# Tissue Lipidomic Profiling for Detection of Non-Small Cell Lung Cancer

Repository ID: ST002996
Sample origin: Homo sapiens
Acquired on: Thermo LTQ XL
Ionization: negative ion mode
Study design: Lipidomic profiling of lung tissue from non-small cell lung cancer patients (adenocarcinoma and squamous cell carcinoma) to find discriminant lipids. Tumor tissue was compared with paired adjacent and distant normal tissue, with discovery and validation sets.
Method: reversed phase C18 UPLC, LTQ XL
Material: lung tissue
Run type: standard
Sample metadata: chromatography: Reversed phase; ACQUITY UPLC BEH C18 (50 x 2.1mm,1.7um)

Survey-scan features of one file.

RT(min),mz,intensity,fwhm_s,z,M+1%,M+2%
12.83,165.0295,3.6e4,25,-,-,-
12.83,134.0235,3.3e4,8,-,-,-
12.83,184.0255,2.7e4,13,-,-,-
12.83,206.0713,2.5e4,13,-,-,-
12.83,203.0454,2.4e4,6,-,-,-
12.83,250.0192,2.2e4,7,-,-,-
12.83,162.8924,2.1e4,12,-,-,-
12.85,310.1314,2.5e4,9,-,-,-
12.87,202.0250,3.7e4,75,-,-,-
12.87,315.0713,3.7e4,48,-,-,-
12.87,191.9453,3.7e4,28,-,-,-
12.87,293.0500,3.5e4,12,-,-,-
12.87,313.7363,3.4e4,31,-,-,-
12.87,199.8490,3.0e4,18,-,-,-
12.87,103.0386,2.6e4,26,-,-,-
12.89,140.0341,3.7e4,14,-,-,-
12.89,263.0572,3.5e4,11,-,-,-
12.89,238.0617,2.9e4,7,-,-,-
12.89,222.0666,2.6e4,8,-,-,-
12.89,258.0782,2.0e4,12,-,-,-
12.91,295.2276,3.4e4,16,-,-,-
12.91,187.0140,3.3e4,68,-,-,-
12.91,173.8303,3.0e4,14,-,-,-
12.91,328.0663,2.9e4,12,-,-,-
12.91,247.9211,2.9e4,12,-,-,-
12.91,342.1288,2.3e4,9,-,-,-
12.93,304.0551,3.8e4,33,-,-,-
12.93,228.0409,3.3e4,12,-,-,-
12.93,151.0389,3.1e4,28,-,-,-
12.93,172.0969,2.8e4,9,-,-,-
12.93,285.2070,2.6e4,20,-,-,-
12.93,167.9023,2.3e4,15,-,-,-
12.93,122.0314,2.3e4,6,-,-,-
12.95,210.0495,3.3e4,36,-,-,-
12.95,265.0732,3.1e4,11,-,-,-
12.95,320.9625,3.0e4,13,-,-,-
12.95,307.0660,2.8e4,6,-,-,-
12.95,228.0521,2.4e4,8,-,-,-
12.95,341.0875,2.2e4,11,-,-,-
12.97,262.0444,5.2e4,80,-,-,-
12.97,246.0780,2.9e4,23,-,-,-
12.99,111.0073,3.6e4,21,-,-,-
13.01,210.8834,3.9e4,8,-,-,-
13.01,152.0634,3.2e4,32,-,-,-
13.01,168.0304,3.0e4,5,-,-,-
13.01,228.1599,2.4e4,9,-,-,-
13.01,139.0026,2.3e4,7,-,-,-
13.03,216.0408,3.8e4,40,-,-,-
13.03,230.0466,3.6e4,28,-,-,-
13.03,158.0542,3.5e4,5,-,-,-
13.03,226.0157,3.5e4,68,-,-,-
13.03,233.0573,2.9e4,23,-,-,-
13.05,214.0727,3.7e4,59,-,-,-
13.05,127.0136,2.9e4,27,-,-,-
13.05,261.0780,2.9e4,11,-,-,-
13.05,314.0507,2.7e4,8,-,-,-
13.07,117.0444,3.6e4,32,-,-,-
13.07,242.0680,2.5e4,14,-,-,-
13.09,226.0728,4.1e4,25,-,-,-
13.09,302.8196,4.0e4,77,-,-,-
13.09,169.0226,3.9e4,72,-,-,-
13.09,215.1281,2.8e4,11,-,-,-
13.09,188.0820,2.7e4,15,-,-,-
13.09,143.0432,2.5e4,16,-,-,-
13.10,224.0460,4.0e4,168,-,-,-
13.10,149.0456,3.2e4,33,-,-,-
13.10,119.0335,3.1e4,32,-,-,-
13.10,226.0616,3.0e4,20,-,-,-
13.10,158.0460,2.9e4,18,-,-,-
13.10,255.0523,2.7e4,8,-,-,-
13.10,199.8490,2.2e4,5,-,-,-
13.12,219.0667,3.8e4,43,-,-,-
13.12,157.0859,3.4e4,50,-,-,-
13.12,237.0611,3.0e4,5,-,-,-
13.12,160.9982,2.7e4,5,-,-,-
13.14,138.0296,3.8e4,28,-,-,-
13.14,216.0308,3.6e4,13,-,-,-
13.14,264.0525,3.1e4,23,-,-,-
13.14,293.0500,3.0e4,7,-,-,-
13.14,266.0682,2.6e4,7,-,-,-
13.14,236.1050,2.2e4,8,-,-,-
13.16,131.0431,4.3e4,38,-,-,-
13.16,177.0184,3.5e4,16,-,-,-
13.16,280.9828,3.3e4,21,-,-,-
13.16,179.0452,3.3e4,33,-,-,-
13.16,338.7881,3.3e4,21,-,-,-
13.18,144.9906,3.2e4,22,-,-,-
13.18,187.0410,3.0e4,9,-,-,-
13.18,207.9755,2.7e4,12,-,-,-
13.20,275.0688,3.9e4,34,-,-,-
13.20,233.0463,3.8e4,15,-,-,-
13.20,131.0237,3.0e4,8,-,-,-
13.20,281.1046,2.8e4,9,-,-,-
13.20,152.0454,2.8e4,15,-,-,-
13.22,112.0026,5.1e4,37,-,-,-
13.22,248.9732,3.8e4,26,-,-,-
13.22,129.0445,3.5e4,12,-,-,-
13.24,200.0821,3.9e4,32,-,-,-
13.24,217.0724,3.5e4,8,-,-,-
13.24,169.0397,3.3e4,8,-,-,-
13.28,354.7045,5.1e4,20,-,-,-
13.28,199.8489,4.8e4,13,-,-,-
13.28,134.0234,4.0e4,16,-,-,-
13.28,252.0524,3.3e4,6,-,-,-
13.28,172.0618,3.3e4,7,-,-,-
13.28,255.0720,3.2e4,25,-,-,-
13.28,139.0026,3.1e4,7,-,-,-
13.28,235.9257,3.1e4,8,-,-,-
13.28,265.0730,2.6e4,14,-,-,-
13.30,311.1687,5.2e4,54,-,-,-
13.30,249.1147,3.9e4,16,-,-,-
13.30,240.0522,3.3e4,23,-,-,-
13.30,295.0819,2.6e4,34,-,-,-
13.32,287.7907,3.9e4,12,-,-,-
13.32,175.0139,3.5e4,39,-,-,-
13.34,150.0185,4.8e4,166,-,-,-
13.34,163.0389,3.4e4,32,-,-,-
13.34,340.2030,3.1e4,8,-,-,-
13.34,295.2276,3.1e4,14,-,-,-
13.36,187.0140,4.0e4,22,-,-,-
13.36,243.1964,3.1e4,9,-,-,-
13.38,342.1290,5.2e4,58,-,-,-
13.38,175.9585,5.1e4,54,-,-,-
13.38,221.0821,4.8e4,109,-,-,-
13.38,120.0271,4.1e4,217,-,-,-
13.40,615.1330,4.5e4,13,-,-,-
13.40,421.0154,3.4e4,11,-,-,-
13.40,280.9966,3.2e4,9,-,-,-
13.42,140.0341,4.6e4,12,-,-,-
13.42,171.8332,4.1e4,25,-,-,-
13.42,274.0734,3.8e4,75,-,-,-
13.42,135.9697,3.7e4,15,-,-,-
13.42,169.0397,3.6e4,8,-,-,-
13.42,161.0708,3.3e4,13,-,-,-
13.44,188.0092,4.2e4,40,-,-,-
13.44,173.8303,4.0e4,21,-,-,-
13.44,228.0409,3.8e4,25,-,-,-
13.44,214.0251,3.8e4,18,-,-,-
13.44,275.0689,3.7e4,21,-,-,-
13.46,354.9514,4.5e4,19,-,-,-
13.46,250.8469,4.4e4,9,-,-,-
13.46,146.0711,4.2e4,33,-,-,-
13.46,207.9753,4.2e4,24,-,-,-
13.46,168.9884,3.7e4,20,-,-,-
13.46,300.0889,2.9e4,7,-,-,-
13.47,177.0403,4.6e4,56,-,-,-
13.47,131.0701,3.8e4,39,-,-,-
13.49,301.0176,5.0e4,80,-,-,-
13.49,216.0407,4.5e4,33,-,-,-
13.49,889.5143,4.3e4,13,-,-,-
13.49,255.2328,3.6e4,27,-,-,-
13.49,293.0498,3.5e4,10,-,-,-
13.49,111.0073,2.9e4,15,-,-,-
13.51,130.0496,4.4e4,57,-,-,-
13.51,591.0767,3.3e4,9,-,-,-
13.51,168.0656,3.2e4,25,-,-,-
13.53,719.2022,4.3e4,13,-,-,-
13.53,172.0142,3.9e4,20,-,-,-
13.53,230.0566,3.4e4,15,-,-,-
13.53,675.5688,3.1e4,10,-,-,-
13.55,145.0858,4.2e4,65,-,-,-
13.55,178.0612,4.1e4,37,-,-,-
13.55,549.1670,4.1e4,9,-,-,-
13.55,210.9488,2.7e4,9,-,-,-
13.57,202.0251,4.9e4,19,-,-,-
13.57,241.0725,4.4e4,28,-,-,-
13.57,179.0452,4.4e4,22,-,-,-
13.57,233.0463,4.0e4,14,-,-,-
13.57,201.0298,3.7e4,23,-,-,-
13.57,160.8916,3.5e4,10,-,-,-
13.57,139.0027,3.3e4,8,-,-,-
13.59,252.0524,3.4e4,9,-,-,-
13.59,265.0545,3.0e4,15,-,-,-
13.61,165.0295,5.3e4,80,-,-,-
13.61,220.0482,4.8e4,28,-,-,-
13.61,810.5307,4.1e4,9,-,-,-
13.61,190.0250,4.0e4,14,-,-,-
13.61,247.0621,3.5e4,13,-,-,-
13.63,702.5160,4.6e4,31,-,-,-
13.63,124.0391,4.3e4,29,-,-,-
13.63,214.0726,4.2e4,16,-,-,-
13.63,518.9891,3.4e4,7,-,-,-
13.63,303.0709,3.4e4,6,-,-,-
13.65,235.9255,4.4e4,17,-,-,-
13.65,203.0454,4.1e4,10,-,-,-
13.65,873.5936,3.8e4,9,-,-,-
13.65,208.0258,3.3e4,6,-,-,-
13.65,157.0859,3.1e4,8,-,-,-
13.65,187.0140,3.1e4,10,-,-,-
13.67,699.9140,4.4e4,5,-,-,-
13.67,169.0396,4.4e4,7,-,-,-
13.67,250.0732,3.6e4,13,-,-,-
13.67,223.0274,3.5e4,8,-,-,-
13.69,481.1230,5.1e4,17,-,-,-
13.69,102.9553,4.5e4,30,-,-,-
13.69,188.0093,4.5e4,6,-,-,-
13.69,250.8468,4.4e4,13,-,-,-
13.69,131.0431,4.1e4,9,-,-,-
13.69,234.0778,4.0e4,44,-,-,-
13.69,769.5477,3.9e4,10,-,-,-
